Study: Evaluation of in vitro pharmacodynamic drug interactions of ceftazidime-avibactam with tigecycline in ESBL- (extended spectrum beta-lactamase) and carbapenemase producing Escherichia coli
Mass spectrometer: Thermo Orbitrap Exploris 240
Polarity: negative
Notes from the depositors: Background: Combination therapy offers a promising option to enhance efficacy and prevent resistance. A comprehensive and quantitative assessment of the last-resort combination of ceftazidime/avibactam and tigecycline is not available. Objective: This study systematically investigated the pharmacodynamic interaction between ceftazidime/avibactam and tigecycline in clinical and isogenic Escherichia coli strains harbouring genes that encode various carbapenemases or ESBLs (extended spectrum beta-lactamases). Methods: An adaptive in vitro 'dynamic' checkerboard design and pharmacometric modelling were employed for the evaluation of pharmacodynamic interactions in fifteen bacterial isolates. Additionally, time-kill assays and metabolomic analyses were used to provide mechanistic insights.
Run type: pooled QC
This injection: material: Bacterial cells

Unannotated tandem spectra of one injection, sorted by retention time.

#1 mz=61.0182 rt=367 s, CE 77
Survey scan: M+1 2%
above 40% of base peak: [61.0182]

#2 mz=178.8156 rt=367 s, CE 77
above 40% of base peak: [178.8154]
10-40%: [80.9170, 78.9188]
below 10%: [57.0876]

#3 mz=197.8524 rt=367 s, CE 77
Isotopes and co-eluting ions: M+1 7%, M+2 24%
above 40% of base peak: [61.9885]
below 10%: [76.5799, 94.6488, 85.5257, 104.5263, 46.5500, 74.5621, 59.7376]

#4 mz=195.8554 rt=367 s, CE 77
above 40% of base peak: [61.9884]
below 10%: [76.4527, 48.0235, 158.0268, 142.3013, 46.4308]

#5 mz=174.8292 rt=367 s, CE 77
above 40% of base peak: [174.8284]
10-40%: [59.0141, 41.3221, 71.5872]
below 10%: [127.4190]

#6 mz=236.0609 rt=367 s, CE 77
above 40% of base peak: [59.0139]
10-40%: [154.0580]
below 10%: [207.8236, 182.9531, 87.8692]

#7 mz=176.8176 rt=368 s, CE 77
above 40% of base peak: [176.8167, 78.9191]
below 10%: [117.8210, 122.5464, 41.5266]

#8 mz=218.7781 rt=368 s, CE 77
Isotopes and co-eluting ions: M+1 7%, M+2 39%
above 40% of base peak: [80.9170, 218.7783]
10-40%: [78.9189]
below 10%: [59.0137]

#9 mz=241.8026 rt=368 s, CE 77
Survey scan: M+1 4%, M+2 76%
above 40% of base peak: [61.9884]
below 10%: [190.3768, 50.5383, 65.0093, 90.3443, 60.4326, 53.4963]

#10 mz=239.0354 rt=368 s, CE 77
above 40% of base peak: [61.9884]
below 10%: [218.7823, 121.7158]

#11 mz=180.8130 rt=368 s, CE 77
above 40% of base peak: [180.8134, 80.9170]
10-40%: [78.9193]
below 10%: [61.0180]

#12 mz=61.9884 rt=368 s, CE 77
above 40% of base peak: [61.9885]
below 10%: [45.9935]

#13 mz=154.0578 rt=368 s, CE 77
above 40% of base peak: [47.9995]
below 10%: [154.0578, 105.0512]

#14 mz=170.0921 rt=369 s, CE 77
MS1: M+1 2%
above 40% of base peak: [153.0655, 170.0913, 72.0092]
below 10%: [88.9062, 47.9560]

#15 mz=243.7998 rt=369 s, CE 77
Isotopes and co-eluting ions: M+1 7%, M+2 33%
above 40% of base peak: [61.9884]
below 10%: [243.8013, 167.0298, 141.7931, 167.5317]

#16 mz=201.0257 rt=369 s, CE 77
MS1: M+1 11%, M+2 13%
above 40% of base peak: [59.0139]
below 10%: [201.0262, 157.0362]

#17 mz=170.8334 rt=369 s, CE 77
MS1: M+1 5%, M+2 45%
above 40% of base peak: [170.8335]
below 10%: [126.0523, 134.6180, 151.1788]

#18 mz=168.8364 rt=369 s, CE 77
above 40% of base peak: [168.8366]
below 10%: [49.0243, 152.6106, 50.2165]

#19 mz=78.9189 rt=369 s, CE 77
above 40% of base peak: [78.9190]
below 10%: [65.0972, 42.3733, 41.4931, 50.7551]

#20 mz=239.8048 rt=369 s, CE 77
above 40% of base peak: [61.9884]
below 10%: [117.5245, 128.1208, 76.2215, 66.8533, 125.2247, 123.3140]

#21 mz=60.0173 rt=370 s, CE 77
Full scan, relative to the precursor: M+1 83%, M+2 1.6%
above 40% of base peak: [60.0173]

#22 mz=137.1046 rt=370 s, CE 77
above 40% of base peak: [137.1047]
below 10%: [70.0950]

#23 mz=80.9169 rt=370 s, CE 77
above 40% of base peak: [80.9169]
below 10%: [64.8613, 62.2663, 74.6357, 73.4188, 45.3657]

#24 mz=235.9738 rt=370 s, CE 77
above 40% of base peak: [59.0139]
10-40%: [154.0581]
below 10%: [72.8758, 176.2233, 94.9939]

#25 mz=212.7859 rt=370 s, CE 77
above 40% of base peak: [78.9189]
10-40%: [212.7855]
below 10%: [53.8243, 54.2026, 67.3435, 132.1734]

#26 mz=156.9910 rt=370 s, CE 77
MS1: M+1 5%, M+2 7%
above 40% of base peak: [59.0139]
below 10%: [149.8443, 110.9961]

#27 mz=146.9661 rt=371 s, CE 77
above 40% of base peak: [61.9885]
below 10%: [45.9935]

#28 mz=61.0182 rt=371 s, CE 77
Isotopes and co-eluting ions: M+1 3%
above 40% of base peak: [61.0181]
below 10%: [49.9323]

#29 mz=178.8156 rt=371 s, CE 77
above 40% of base peak: [178.8154]
10-40%: [80.9168, 78.9190]
below 10%: [81.0454, 50.9979, 59.0368]

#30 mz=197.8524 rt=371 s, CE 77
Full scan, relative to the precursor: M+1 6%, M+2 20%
above 40% of base peak: [61.9884]
below 10%: [45.9936, 91.1245, 197.8518]

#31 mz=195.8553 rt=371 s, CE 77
above 40% of base peak: [61.9885]
below 10%: [157.7225, 87.0382, 182.4129, 145.6040, 139.2684, 45.9935, 59.3889, 63.6532, 66.5754, 69.6812]

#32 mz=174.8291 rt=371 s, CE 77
above 40% of base peak: [174.8285]
below 10%: [74.0009, 158.9879, 87.1194]

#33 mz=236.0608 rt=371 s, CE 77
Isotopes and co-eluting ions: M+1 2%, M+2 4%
above 40% of base peak: [59.0139, 154.0575]
below 10%: [208.5323, 137.4533, 79.7262, 68.7716]

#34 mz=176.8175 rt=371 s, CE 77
above 40% of base peak: [176.8165, 78.9189]
10-40%: [67.5245, 163.7930, 163.7737, 65.2865, 50.6175]

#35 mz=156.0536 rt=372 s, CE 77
above 40% of base peak: [49.9953]
10-40%: [47.9996]
below 10%: [82.6847, 47.5481]

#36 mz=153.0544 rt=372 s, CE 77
above 40% of base peak: [47.9995]
10-40%: [46.9961]
below 10%: [100.0826, 68.0733, 150.0714]

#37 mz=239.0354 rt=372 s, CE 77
above 40% of base peak: [61.9885]
below 10%: [52.8522, 101.3237, 191.5557, 78.6605]

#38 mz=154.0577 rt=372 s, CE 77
above 40% of base peak: [47.9995]
below 10%: [154.0579, 105.0510]

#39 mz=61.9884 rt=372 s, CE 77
above 40% of base peak: [61.9885]
below 10%: [45.9935]

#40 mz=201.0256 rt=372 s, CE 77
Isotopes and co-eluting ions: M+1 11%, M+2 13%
above 40% of base peak: [59.0139]
below 10%: [157.0356, 201.0262, 61.9885]

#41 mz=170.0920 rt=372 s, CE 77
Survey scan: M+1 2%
above 40% of base peak: [153.0659, 170.0923, 72.0092]
10-40%: [97.0762]

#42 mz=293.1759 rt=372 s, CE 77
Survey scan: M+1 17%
above 40% of base peak: [221.1550, 220.1473, 236.1047]
below 10%: [71.0139, 138.1732, 146.8850, 115.9758, 185.7867]

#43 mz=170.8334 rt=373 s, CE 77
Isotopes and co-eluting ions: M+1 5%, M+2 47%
above 40% of base peak: [170.8335]
below 10%: [73.6778, 130.6651, 60.7591, 140.7514, 85.8444]

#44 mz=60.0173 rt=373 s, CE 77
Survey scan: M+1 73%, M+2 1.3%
above 40% of base peak: [60.0173]

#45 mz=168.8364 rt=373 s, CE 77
above 40% of base peak: [168.8364]
below 10%: [161.8524, 143.9315, 141.1224]

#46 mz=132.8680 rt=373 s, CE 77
above 40% of base peak: [132.8681]
below 10%: [60.7941, 40.9299, 80.3663, 42.2367, 43.5968, 93.2361, 49.6029, 42.7910]

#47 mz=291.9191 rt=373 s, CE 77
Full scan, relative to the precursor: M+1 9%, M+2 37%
above 40% of base peak: [255.9431, 253.9454, 154.0581]
10-40%: [186.1765]

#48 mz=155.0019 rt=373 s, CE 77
above 40% of base peak: [48.9991]
10-40%: [98.5720, 55.7944, 53.7054, 68.6790, 49.9953, 76.7532]

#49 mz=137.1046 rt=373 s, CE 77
above 40% of base peak: [137.1047]
below 10%: [94.9807, 76.9707]

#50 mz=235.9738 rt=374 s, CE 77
above 40% of base peak: [59.0139, 154.0577]
below 10%: [169.0968, 153.8137]

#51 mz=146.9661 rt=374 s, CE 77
above 40% of base peak: [61.9885]
below 10%: [45.9935]

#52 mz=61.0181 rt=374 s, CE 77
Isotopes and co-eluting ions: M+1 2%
above 40% of base peak: [61.0182]

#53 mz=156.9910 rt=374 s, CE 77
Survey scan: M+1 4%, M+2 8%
above 40% of base peak: [59.0139]
below 10%: [55.0990, 113.9142, 49.2393, 45.7303]

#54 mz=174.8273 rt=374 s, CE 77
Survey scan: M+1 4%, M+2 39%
above 40% of base peak: [174.8286]
below 10%: [59.0139, 126.1338, 85.9026, 151.8416, 42.9944]

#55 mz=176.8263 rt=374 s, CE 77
above 40% of base peak: [176.8257]
10-40%: [56.0328, 44.6890, 152.2550, 99.6921]

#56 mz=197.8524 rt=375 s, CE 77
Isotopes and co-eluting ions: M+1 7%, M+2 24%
above 40% of base peak: [61.9885]
below 10%: [45.9936, 71.0664, 110.9638]

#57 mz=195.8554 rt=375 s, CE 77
above 40% of base peak: [61.9884]
below 10%: [45.9935, 48.4935, 165.0551]

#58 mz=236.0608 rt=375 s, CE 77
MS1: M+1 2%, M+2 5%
above 40% of base peak: [59.0139, 154.0580]
below 10%: [184.9753, 186.0091, 64.8997, 76.9964, 176.8538, 88.0145]

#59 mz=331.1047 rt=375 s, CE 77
above 40% of base peak: [154.0582]
10-40%: [232.1598, 321.9134]
below 10%: [228.1624]

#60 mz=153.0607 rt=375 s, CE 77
above 40% of base peak: [47.9995]
10-40%: [46.9962]
below 10%: [73.7451, 100.2832, 67.3861, 42.4231]
